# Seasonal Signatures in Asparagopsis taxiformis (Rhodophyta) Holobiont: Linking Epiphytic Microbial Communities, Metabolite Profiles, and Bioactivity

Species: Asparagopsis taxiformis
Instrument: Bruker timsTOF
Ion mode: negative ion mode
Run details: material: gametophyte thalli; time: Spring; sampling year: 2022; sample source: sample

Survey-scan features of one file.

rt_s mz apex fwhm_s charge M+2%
647 718.3150 8.8e5 17 1 6
647 704.2994 4.0e5 17 1 5
647 312.2913 2.0e5 15 1 3
647 423.0277 4.1e4 17 1 -
647 614.4562 3.6e4 7 1 38
647 578.4794 3.0e4 9 1 -
647 713.4381 1.7e4 9 1 -
647 1175.7761 1.7e4 17 1 40
647 624.4847 1.5e4 9 1 -
647 773.5345 1.2e4 7 1 -
647 638.5008 1.2e4 7 - -
647 598.2756 1.0e4 17 1 -
647 409.0120 9.6e3 17 - -
647 590.4793 7.6e3 19 - -
647 626.4555 7.3e3 13 1 41
649 677.5498 2.3e5 49 1 47
649 694.2708 8.3e4 13 1 36
649 336.3275 5.5e4 6 1 -
649 239.0779 3.8e4 93 1 16
649 396.3488 2.0e4 7 - -
650 635.4530 8.2e5 9 1 9
650 621.4374 6.3e5 9 1 10
650 611.4086 2.0e5 9 1 36
650 509.3621 1.2e5 71 - -
650 305.1978 7.6e4 86 1 9
650 575.4322 2.3e4 9 1 -
650 655.4573 9.9e3 60 - -
652 551.3630 1.8e4 69 1 -
652 365.1645 1.6e4 85 1 -
652 677.4492 9.3e3 55 1 34
654 533.4065 2.5e5 69 1 14
654 533.3523 5.1e4 66 1 -
654 654.3027 3.5e4 7 1 -
654 593.3742 2.9e4 64 1 21
654 484.3055 2.1e4 7 - -
654 552.4635 1.3e4 11 1 -
654 773.5751 1.1e4 9 1 -
654 587.4062 9.7e3 7 - -
654 731.4497 7.1e3 21 1 -
656 473.3854 3.5e5 80 1 11
656 462.3588 1.1e5 8 1 -
656 881.5414 7.8e4 8 1 19
656 867.5257 5.2e4 8 1 16
656 831.5257 4.0e4 13 1 18
656 857.4968 2.6e4 8 1 46
656 450.2964 2.6e4 122 - -
656 817.5099 2.4e4 13 1 17
656 815.5886 2.3e4 24 1 16
656 807.4809 1.2e4 13 1 46
656 791.5393 8.5e3 41 - -
656 729.6255 7.8e3 66 - -
656 611.4673 7.6e3 17 1 -
658 701.5941 5.4e5 64 - -
658 617.4824 1.3e5 88 1 -
658 529.4628 1.3e5 32 1 9
658 801.5731 1.5e4 24 1 16
658 875.5916 9.7e3 9 1 -
658 662.3271 9.6e3 9 1 -
658 648.3123 8.9e3 9 1 -
658 668.3181 7.5e3 9 - -
658 540.4265 6.2e3 6 - -
660 915.5981 2.1e5 7 1 21
660 961.6030 4.4e4 6 1 21
660 951.5745 4.0e4 7 1 45
660 743.4883 1.0e4 9 - -
660 161.1005 9.0e3 53 - -
662 311.2958 4.0e5 9 1 -
662 785.6698 3.0e4 82 1 31
662 547.4221 1.0e4 105 1 -
662 331.2853 7.6e3 79 - -
664 116.9285 8.4e5 38 - -
664 130.9442 1.6e4 43 - -
664 380.7144 6.3e3 47 - -
665 117.9287 9.7e4 38 - -
665 619.4836 2.8e4 91 1 -
665 118.9270 2.4e4 41 - -
665 505.3901 1.4e4 9 1 -
665 715.6096 1.3e4 86 - -
665 831.6753 9.3e3 89 - -
665 158.9393 6.6e3 40 - -
665 100.9262 6.1e3 40 - -
667 337.3117 6.5e4 9 1 -
667 114.9341 4.0e4 38 - -
667 100.9337 2.9e4 71 - -
667 781.5109 2.1e4 9 1 18
667 767.4946 1.7e4 9 1 -
667 761.5757 1.5e4 11 1 26
667 609.4532 1.2e4 9 - -
667 411.3846 1.2e4 9 1 -
667 491.3739 1.1e4 9 1 -
667 757.4664 9.1e3 9 1 46
667 691.5816 9.0e3 91 - -
669 688.5813 3.3e5 90 - -
669 353.3430 4.6e4 12 1 -
669 434.3089 1.9e4 9 1 -
669 624.4557 9.3e3 11 1 -
669 435.3846 7.9e3 10 1 -
669 602.4641 6.9e3 15 1 -
671 364.3224 1.8e4 7 - -
671 592.4354 1.0e4 15 1 45
671 556.4586 9.2e3 12 1 -
671 711.5608 7.1e3 10 - -
671 616.4792 6.5e3 13 - -
673 784.5943 6.5e3 8 1 -
676 460.3436 7.6e4 7 1 -
676 282.2808 2.9e4 10 1 -
676 676.2794 1.1e4 10 1 37
676 516.2879 7.7e3 12 1 -
676 672.2740 7.4e3 9 1 -
677 686.3090 2.0e5 9 1 6
677 700.3245 1.0e5 9 1 6
677 640.3028 7.0e3 11 1 -
680 671.4285 6.2e3 7 1 -
683 807.5264 6.4e3 8 1 -
684 505.3899 8.6e3 11 - -
684 491.3743 8.0e3 11 - -
684 566.4788 7.4e3 11 1 -
684 445.3691 6.9e3 6 - -
687 604.4950 5.9e4 8 1 10
687 640.4712 4.1e4 9 1 38
687 650.5002 2.7e4 8 1 11
687 664.5152 1.8e4 8 1 14
687 722.4309 6.6e3 9 - -
688 983.5948 9.0e3 10 1 -
688 196.9022 8.3e3 71 - -
690 997.6094 1.6e4 10 1 27
695 236.9164 1.8e4 25 - -
695 238.9124 1.4e4 25 - -
699 327.2909 8.0e3 64 - -
700 318.8853 8.7e3 15 1 62
700 119.9244 6.2e3 11 - -
702 118.9245 4.1e4 13 - -
702 122.9696 3.5e4 12 - -
702 200.8931 3.4e4 14 - -
702 201.8931 6.2e3 13 - -
703 278.8714 1.2e4 19 - -
703 216.8541 6.8e3 19 - -
704 178.9453 7.9e3 17 - -
706 276.8751 4.6e4 18 - -
706 277.8749 9.3e3 19 - -
707 134.8947 1.0e5 19 - -
707 136.8919 3.7e4 17 - -
707 198.8976 1.1e4 38 - -
707 132.9004 6.6e3 15 - -
708 135.8949 1.3e4 17 - -
727 194.9060 5.2e4 84 - -
730 195.9061 8.4e3 78 - -
731 188.9395 2.3e4 54 - -
731 334.8966 2.2e4 36 - -
732 100.9858 6.1e3 53 - -
733 294.9042 1.5e4 39 - -
733 440.8608 1.1e4 30 - -
734 506.8324 7.0e3 29 - -
736 400.8683 2.0e4 31 1 -
736 206.9501 1.2e4 51 - -
736 272.8837 6.4e3 80 - -
737 312.9145 9.8e3 40 - -
737 244.8752 8.6e3 50 - -
737 176.8954 6.4e3 62 - -
739 228.9321 1.6e4 48 - -
823 239.0778 3.9e4 10 1 8
823 261.0599 7.7e3 11 - -
823 221.0672 6.2e3 10 - -
825 293.1763 4.6e4 6 1 -
825 236.1056 1.5e4 6 - -
825 221.1546 9.3e3 6 - -
831 244.8750 8.1e3 39 - -
835 138.9105 7.8e3 42 - -
837 235.1217 8.2e3 6 - -
838 178.9031 6.2e3 41 - -
855 325.3113 1.2e4 29 - -
859 365.1640 1.1e4 33 1 18
866 305.1977 3.0e4 36 1 -
866 407.2654 2.8e4 38 1 11
866 533.4063 6.9e3 30 - -
869 389.3093 1.7e4 36 - -
870 329.2885 1.7e4 35 - -
870 473.3852 1.4e4 32 1 -
870 690.2835 8.2e3 33 1 -
872 677.5493 9.1e3 32 1 -
872 701.5937 9.1e3 32 - -
873 467.2867 6.7e3 35 - -
874 509.3620 8.0e3 29 1 44
875 443.2421 1.3e4 29 - -
875 445.2393 6.3e3 28 - -
878 205.1601 5.1e4 7 1 -
884 227.2021 2.5e4 7 1 -
